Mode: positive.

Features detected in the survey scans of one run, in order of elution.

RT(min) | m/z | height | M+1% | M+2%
7.15 | 360.266 | 4.5e1 | - | -
7.15 | 385.147 | 4.3e1 | - | -
7.15 | 149.127 | 3.8e1 | - | -
7.15 | 307.081 | 3.3e1 | - | -
7.15 | 353.218 | 2.1e1 | - | -
7.15 | 159.112 | 3.1e1 | - | -
7.15 | 374.278 | 2.3e1 | - | -
7.16 | 196.136 | 1.7e1 | - | -
7.17 | 557.156 | 2.8e1 | - | -
7.18 | 297.219 | 3.4e1 | - | -
7.19 | 163.039 | 1.3e1 | - | -
7.19 | 133.100 | 1.3e1 | - | -
7.20 | 675.219 | 1.6e1 | - | -
7.22 | 110.016 | 2.2e1 | - | -
7.23 | 113.961 | 5.8e1 | - | -
7.23 | 112.955 | 1.6e1 | - | -
7.23 | 675.230 | 1.6e1 | - | -
7.23 | 241.879 | 1.3e1 | - | -
7.24 | 603.236 | 1.8e1 | - | -
7.26 | 139.987 | 1.4e1 | - | -
7.27 | 528.160 | 4.3e1 | - | -
7.28 | 528.147 | 3.7e1 | - | -
7.28 | 115.966 | 1.8e1 | - | -
7.28 | 158.003 | 1.5e1 | - | -
7.31 | 145.925 | 1.5e1 | - | -
7.31 | 100.507 | 1.5e1 | - | -
7.31 | 159.965 | 1.4e1 | - | -
7.32 | 186.951 | 4.7e1 | - | -
7.32 | 141.956 | 4.0e1 | - | -
7.34 | 130.964 | 5.9e1 | - | -
7.34 | 143.955 | 1.5e1 | - | -
7.37 | 128.949 | 6.9e1 | - | -
7.37 | 113.964 | 5.8e1 | - | -
7.37 | 396.214 | 3.8e1 | - | -
7.37 | 473.123 | 3.2e1 | - | -
7.38 | 186.953 | 5.4e1 | - | -
7.39 | 401.173 | 6.3e1 | - | -
7.40 | 115.962 | 1.9e1 | - | -
7.40 | 127.040 | 1.7e1 | - | -
7.41 | 112.960 | 1.9e1 | - | -
7.42 | 112.955 | 1.7e1 | - | -
7.45 | 100.507 | 1.9e1 | - | -
7.46 | 112.013 | 3.8e1 | - | -
7.46 | 139.981 | 1.9e1 | - | -
7.48 | 110.013 | 2.3e1 | - | -
7.49 | 165.123 | 5.4e1 | - | -
7.49 | 283.062 | 2.7e1 | - | -
7.49 | 432.099 | 1.5e1 | - | -
7.50 | 147.114 | 4.3e1 | - | -
7.50 | 211.127 | 1.4e1 | - | -
7.51 | 143.955 | 1.5e1 | - | -
7.53 | 128.950 | 5.9e1 | - | -
7.54 | 885.210 | 2.1e1 | - | -
7.54 | 151.104 | 1.4e1 | - | -
7.55 | 683.444 | 6.9e1 | 35 | -
7.56 | 426.174 | 3.0e1 | - | -
7.56 | 167.136 | 2.4e1 | - | -
7.56 | 171.099 | 1.7e1 | - | -
7.57 | 149.128 | 8.1e1 | - | -
7.57 | 266.057 | 7.5e1 | - | -
7.57 | 387.165 | 6.3e1 | - | -
7.57 | 612.283 | 4.5e1 | - | -
7.57 | 362.286 | 4.4e1 | - | -
7.57 | 278.219 | 4.1e1 | - | -
7.57 | 135.115 | 2.7e1 | - | -
7.57 | 712.384 | 1.8e1 | - | -
7.58 | 323.079 | 3.2e1 | - | -
7.58 | 253.072 | 1.7e1 | - | -
7.59 | 130.966 | 5.7e1 | - | -
7.59 | 165.122 | 4.9e1 | - | -
7.59 | 159.115 | 3.3e1 | - | -
7.60 | 147.111 | 3.6e1 | - | -
7.62 | 115.959 | 1.5e1 | - | -
7.63 | 301.247 | 1.4e1 | - | -
7.64 | 385.154 | 4.3e1 | - | -
7.64 | 387.160 | 4.3e1 | - | -
7.65 | 485.230 | 6.4e1 | - | -
7.65 | 105.070 | 2.4e1 | - | -
7.66 | 119.084 | 5.6e1 | - | -
7.66 | 718.370 | 1.9e1 | - | -
7.67 | 135.113 | 5.2e1 | - | -
7.67 | 133.099 | 4.9e1 | - | -
7.67 | 480.218 | 4.2e1 | - | -
7.67 | 452.225 | 2.5e1 | - | -
7.67 | 159.111 | 2.0e1 | - | -
7.67 | 467.258 | 1.6e1 | - | -
7.67 | 123.078 | 1.5e1 | - | -
7.67 | 621.299 | 1.3e1 | - | -
7.69 | 137.128 | 4.6e1 | - | -
7.69 | 113.963 | 4.4e1 | - | -
7.69 | 366.141 | 3.3e1 | - | -
7.69 | 270.075 | 2.5e1 | - | -
7.72 | 110.015 | 2.0e1 | - | -
7.72 | 105.074 | 1.5e1 | - | -
7.75 | 268.075 | 3.0e1 | - | -
7.75 | 310.086 | 1.5e1 | - | -
7.75 | 237.145 | 5.3e1 | - | -
7.76 | 139.980 | 1.8e1 | - | -
7.78 | 536.144 | 1.6e1 | - | -
7.80 | 141.956 | 3.8e1 | 13 | -
